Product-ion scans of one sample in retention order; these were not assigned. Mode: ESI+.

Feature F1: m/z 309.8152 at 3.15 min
86.0969(100) 136.0767(51) 147.0540(23) 154.0938(13) 228.1077(12) 255.0918(17) 259.1022(16) 264.0999(36) 275.1196(12) 304.1131(12)

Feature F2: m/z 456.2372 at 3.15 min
103.0544(6) 130.0587(7) 136.0778(100) 229.1517(11) 235.1446(46) 236.1486(14) 325.1666(7) 405.2086(16) 439.1944(10) 440.1949(8)

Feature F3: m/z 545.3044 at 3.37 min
173.1300(51) 201.1261(40) 229.1589(100) 233.1251(27) 286.1763(37) 300.1915(38) 383.2312(70) 399.2014(28) 485.2264(31) 485.7246(34)

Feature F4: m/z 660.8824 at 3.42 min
197.1303(24) 199.1093(10) 227.1043(37) 296.1968(27) 342.1825(16) 344.1822(100) 345.1891(15) 395.2639(19) 455.2637(20) 583.3192(30)

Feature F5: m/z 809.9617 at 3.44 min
86.0984(6) 143.1196(4) 171.0733(5) 197.1267(4) 258.1076(3) 263.1425(17) 360.1922(100) 361.1944(15) 630.8776(4) 641.2993(4)

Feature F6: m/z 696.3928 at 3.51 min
200.1410(36) 228.1366(14) 245.1153(100) 246.1156(15) 342.1839(18) 455.2644(18) 537.2963(11) 583.3268(43) 584.3202(10) 638.3487(16)

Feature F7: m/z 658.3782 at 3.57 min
86.0976(25) 120.0821(23) 171.1517(20) 197.1270(20) 217.1381(21) 245.1189(100) 342.1870(21) 355.1690(20) 583.3207(23) 650.3892(24)

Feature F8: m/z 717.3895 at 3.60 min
84.0828(21) 86.0968(20) 171.1520(20) 200.1429(34) 245.1163(100) 381.2164(51) 409.2108(25) 508.2897(27) 584.3180(21) 607.3461(29)

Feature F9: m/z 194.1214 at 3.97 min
79.0571(6) 94.0647(10) 96.0696(7) 98.0626(6) 107.0503(50) 108.0532(13) 118.9221(6) 133.0255(6) 135.0449(100) 136.0465(10)

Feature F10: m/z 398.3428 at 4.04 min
115.9650(11) 150.8957(7) 179.0942(10) 190.1052(8) 234.9393(8) 248.9161(10) 291.3642(8) 296.0728(8) 360.0643(11) 398.3459(100)

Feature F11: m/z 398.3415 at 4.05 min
115.9564(8) 215.0633(9) 249.0563(10) 270.9685(8) 278.3329(8) 293.1503(8) 295.9771(7) 330.0254(8) 333.0474(9) 398.3411(100)

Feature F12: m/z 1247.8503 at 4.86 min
373.2752(6) 431.2778(100) 432.2815(26) 433.2827(3) 449.2890(6) 632.4127(3) 839.5635(64) 840.5669(34) 841.5690(9) 855.5289(4)

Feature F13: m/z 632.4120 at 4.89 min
337.2547(5) 355.2643(100) 356.2676(28) 373.2745(19) 374.2799(5) 431.2779(7) 447.2440(16) 465.2528(30) 466.2557(9) 483.2662(7)

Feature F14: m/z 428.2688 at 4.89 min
147.1183(3) 213.1670(4) 245.1544(6) 259.1726(3) 337.2534(3) 355.2646(100) 356.2673(31) 357.2708(5) 373.2747(7) 411.2227(5)

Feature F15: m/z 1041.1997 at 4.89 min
355.2646(34) 373.2758(69) 374.2787(15) 623.4059(17) 632.4120(100) 632.9141(74) 633.4139(36) 817.5807(26) 855.5270(71) 856.5324(36)

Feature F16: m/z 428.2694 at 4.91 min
145.1025(3) 159.1173(3) 199.1502(3) 245.1560(6) 337.2537(3) 355.2646(100) 356.2672(26) 357.2731(3) 373.2739(4) 411.2214(5)

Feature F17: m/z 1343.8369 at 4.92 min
431.2786(35) 432.2799(9) 433.2898(2) 449.2880(2) 839.5641(100) 840.5652(52) 841.5655(15) 842.5725(3)

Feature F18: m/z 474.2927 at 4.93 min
247.1682(8) 355.2630(100) 356.2672(22) 431.2769(97) 432.2823(15) 447.2433(56) 448.2437(17) 465.2543(49) 466.2523(27) 467.2673(15)

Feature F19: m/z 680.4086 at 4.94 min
355.2635(100) 356.2800(10) 373.2730(33) 374.2805(9) 428.7759(8) 447.2489(16) 465.2604(28) 497.9077(10) 632.4146(34) 651.3835(12)

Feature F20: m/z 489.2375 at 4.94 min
80.9511(18) 82.9455(28) 337.2443(17) 431.2791(55) 433.2417(25) 447.2450(56) 453.2652(27) 454.2665(24) 456.2484(19) 465.2537(100)

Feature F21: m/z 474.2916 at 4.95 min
213.1624(8) 355.2646(100) 356.2724(17) 431.2768(95) 432.2861(27) 447.2447(34) 448.2392(18) 449.2935(12) 465.2528(73) 466.2523(12)

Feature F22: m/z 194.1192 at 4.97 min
88.9704(6) 103.9511(6) 107.0502(77) 109.0783(8) 112.9955(7) 135.0103(8) 135.0452(100) 136.0474(8) 192.0331(6) 194.1161(15)

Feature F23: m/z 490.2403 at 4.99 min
80.9487(32) 147.1239(18) 355.1970(14) 355.2811(15) 393.2089(21) 411.2269(20) 431.2729(17) 447.2394(100) 453.2619(60) 465.2571(67)

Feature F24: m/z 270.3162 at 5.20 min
115.9994(10) 149.0603(12) 152.8979(9) 178.9894(8) 186.2225(73) 204.9164(8) 225.1733(7) 231.1457(8) 233.9074(9) 270.3179(100)

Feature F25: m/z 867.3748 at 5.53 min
286.8986(5) 437.1928(8) 453.1666(100) 454.1737(31) 455.1788(11) 460.8746(4) 490.7688(4) 633.7412(4) 665.8248(4) 859.0514(4)

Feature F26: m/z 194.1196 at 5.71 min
84.9603(17) 96.9433(9) 105.0704(10) 107.0502(60) 112.9905(10) 135.0448(100) 136.0476(11) 137.0515(17) 150.1070(9) 156.0740(10)

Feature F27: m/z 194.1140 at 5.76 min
107.0506(33) 108.9845(5) 111.9478(5) 121.0266(6) 125.0552(7) 135.0456(100) 138.0556(5) 152.9032(7) 155.0857(5) 162.0053(5)

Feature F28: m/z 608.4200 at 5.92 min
357.2804(100) 358.2832(26) 403.2711(5) 412.2746(4) 431.2470(15) 432.2490(5) 449.2599(26) 450.2621(8) 467.2711(15) 468.2729(4)

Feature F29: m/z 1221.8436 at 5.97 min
437.2644(50) 438.2687(14) 823.5345(9) 824.5382(25) 825.5448(25) 826.5446(5) 829.5545(100) 830.5580(48) 831.5610(15) 832.5636(4)

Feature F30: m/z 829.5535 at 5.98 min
415.2784(5) 416.2844(5) 437.1963(12) 437.2637(100) 438.1978(4) 438.2667(29) 439.2679(9) 455.2757(5) 758.5073(3) 829.5533(8)

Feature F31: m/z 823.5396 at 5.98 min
415.2778(17) 416.2733(10) 431.2480(26) 433.2903(12) 437.1937(12) 437.2661(19) 449.2553(16) 627.3926(13) 627.8974(21) 823.5399(100)

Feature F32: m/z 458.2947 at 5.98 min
357.2803(9) 415.2382(5) 415.2814(100) 416.2867(29) 417.2933(3) 431.2462(7) 432.2509(3) 433.2953(11) 435.3018(2) 449.2653(3)

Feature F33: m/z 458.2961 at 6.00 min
285.1551(3) 300.0158(4) 357.2793(7) 358.2941(6) 415.2836(100) 416.2872(28) 417.2887(6) 433.2932(32) 449.2636(11) 450.2701(7)

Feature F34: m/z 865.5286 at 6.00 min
80.9480(21) 215.1389(12) 437.2618(47) 438.2623(22) 473.2454(100) 474.2497(32) 475.2425(45) 476.2379(15) 639.3427(12) 798.4710(13)

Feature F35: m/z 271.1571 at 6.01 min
83.0504(30) 84.9641(28) 172.0567(30) 186.2242(100) 187.2315(30) 205.8954(28) 211.9400(27) 212.8555(28) 217.0979(27) 226.9613(28)

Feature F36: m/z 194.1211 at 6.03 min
93.0719(6) 100.9418(8) 102.9531(6) 107.0499(85) 108.0542(11) 135.0452(100) 140.0558(7) 145.0471(5) 157.0190(7) 194.1228(10)

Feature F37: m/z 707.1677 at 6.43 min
227.9570(15) 238.9589(15) 239.1336(14) 322.8816(12) 477.2907(13) 593.2515(10) 644.9906(12) 670.9971(13) 704.9973(10) 707.1707(100)

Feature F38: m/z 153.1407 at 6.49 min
83.0613(7) 96.0837(11) 97.0861(13) 111.0464(6) 111.0935(6) 116.0516(6) 125.1092(11) 135.0375(4) 153.1403(100)

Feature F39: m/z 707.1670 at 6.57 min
90.9758(11) 140.9731(8) 200.9530(35) 226.9522(17) 242.9431(14) 264.9275(9) 286.0173(10) 336.9345(12) 504.8857(10) 707.1666(100)

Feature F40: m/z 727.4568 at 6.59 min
158.9645(14) 236.0315(8) 252.8753(10) 320.8638(24) 486.2266(7) 555.3219(8) 663.4613(11) 703.4590(8) 724.4887(13) 727.4616(100)

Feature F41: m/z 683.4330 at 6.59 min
91.0608(6) 134.9993(7) 216.9230(8) 226.8800(5) 307.2299(6) 376.0681(5) 483.2727(6) 499.1922(6) 647.4084(5) 683.4367(100)

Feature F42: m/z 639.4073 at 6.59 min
200.9606(6) 221.1680(8) 309.3163(9) 390.8607(9) 446.9062(8) 553.2795(8) 553.3162(8) 571.6486(9) 635.4625(6) 639.4135(100)

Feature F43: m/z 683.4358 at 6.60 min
184.8892(7) 255.0687(5) 315.1842(4) 341.0172(5) 345.2430(6) 352.9477(5) 355.0721(17) 361.0276(4) 402.3169(4) 683.4352(100)

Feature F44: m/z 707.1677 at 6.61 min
83.0592(7) 179.0618(8) 223.0671(8) 245.1949(7) 326.9866(9) 352.8373(8) 363.8548(7) 404.8899(9) 446.7229(8) 707.1720(100)

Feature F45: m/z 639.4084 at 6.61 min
123.1166(5) 158.9638(9) 200.9569(10) 226.9619(5) 230.2574(5) 298.9246(4) 340.1261(4) 405.2945(4) 637.0555(5) 639.4059(100)

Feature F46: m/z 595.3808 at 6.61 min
128.9545(12) 135.0567(6) 184.8918(5) 217.0168(6) 252.8788(19) 376.7997(7) 392.8291(7) 488.8943(7) 522.6453(7) 595.3878(100)

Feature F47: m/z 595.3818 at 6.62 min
173.0226(6) 184.8900(10) 200.9552(7) 215.0909(6) 221.1188(5) 252.8774(21) 312.3264(6) 360.8559(6) 593.3495(6) 595.3816(100)

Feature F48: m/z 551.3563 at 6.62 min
75.0442(7) 86.0994(11) 170.0942(8) 253.1428(9) 345.2350(12) 377.2440(8) 437.2672(10) 530.4816(7) 548.4787(9) 551.3549(100)

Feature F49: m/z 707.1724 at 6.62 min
99.1196(9) 128.9593(7) 158.9640(10) 226.9571(9) 227.9494(9) 388.1427(7) 389.8362(9) 407.2068(7) 507.1384(7) 707.1658(100)

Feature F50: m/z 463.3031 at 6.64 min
123.0402(10) 128.9541(8) 158.9581(7) 173.0762(9) 329.2053(7) 378.7195(8) 460.4618(7) 461.1853(7) 461.2900(8) 463.3028(100)

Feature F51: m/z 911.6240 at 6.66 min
82.9481(10) 125.0193(10) 158.9587(14) 171.0190(11) 218.9255(26) 437.1948(12) 624.8585(12) 653.0564(11) 850.9865(10) 911.6252(100)

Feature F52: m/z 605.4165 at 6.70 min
183.0945(10) 200.9535(100) 287.1103(10) 293.8773(9) 327.2243(11) 352.8303(9) 355.4158(12) 365.9961(8) 437.1885(10) 605.4242(78)

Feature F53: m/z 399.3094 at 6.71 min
110.1048(9) 111.1244(11) 121.0340(9) 135.0074(8) 135.1208(12) 167.9936(8) 184.8906(7) 342.2820(9) 396.4575(8) 399.3081(100)

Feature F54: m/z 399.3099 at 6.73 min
95.0870(14) 184.8972(8) 190.1554(7) 197.0816(11) 312.2976(12) 327.1247(10) 361.1808(9) 399.3098(100)

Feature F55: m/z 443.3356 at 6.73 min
151.0911(9) 155.0871(14) 184.0748(7) 185.2091(9) 226.9479(8) 241.1212(9) 262.8676(9) 270.1396(6) 291.1322(10) 443.3362(100)

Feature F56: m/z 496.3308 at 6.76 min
83.0613(12) 90.9784(67) 92.9825(7) 158.9675(100) 184.8907(13) 212.1095(7) 226.9530(67) 228.9638(10) 440.3498(8) 496.3304(41)

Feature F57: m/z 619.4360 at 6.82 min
391.9808(12) 393.9665(15) 413.9785(21) 415.9771(37) 455.9931(32) 475.9904(35) 478.0005(25) 540.0057(100) 541.0090(28) 558.0200(32)

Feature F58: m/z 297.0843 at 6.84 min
90.9771(100) 91.0550(7) 158.9665(33) 184.8924(24) 186.2197(26) 219.7837(7) 226.9573(11) 266.9956(8) 281.1112(10) 283.0339(7)

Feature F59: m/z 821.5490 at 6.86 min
128.9523(7) 140.0709(7) 200.9581(14) 226.9503(16) 431.2853(10) 432.2780(7) 436.0830(7) 502.7998(7) 584.3421(7) 821.5472(100)

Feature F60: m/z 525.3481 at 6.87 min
184.8916(15) 252.8755(40) 268.2987(11) 327.3158(12) 522.3845(16) 522.6198(13) 523.2318(11) 523.6052(49) 523.6575(12) 525.3504(100)

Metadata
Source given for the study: multiple bacteria species
Acquired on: maXis
Time: 72 h anaerobic incubation
Method: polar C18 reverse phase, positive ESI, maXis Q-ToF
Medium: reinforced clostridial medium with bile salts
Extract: methanol
Strain: Coprobacillus sp. 8_2_54BFAA
Material: bacterial culture
Dataset: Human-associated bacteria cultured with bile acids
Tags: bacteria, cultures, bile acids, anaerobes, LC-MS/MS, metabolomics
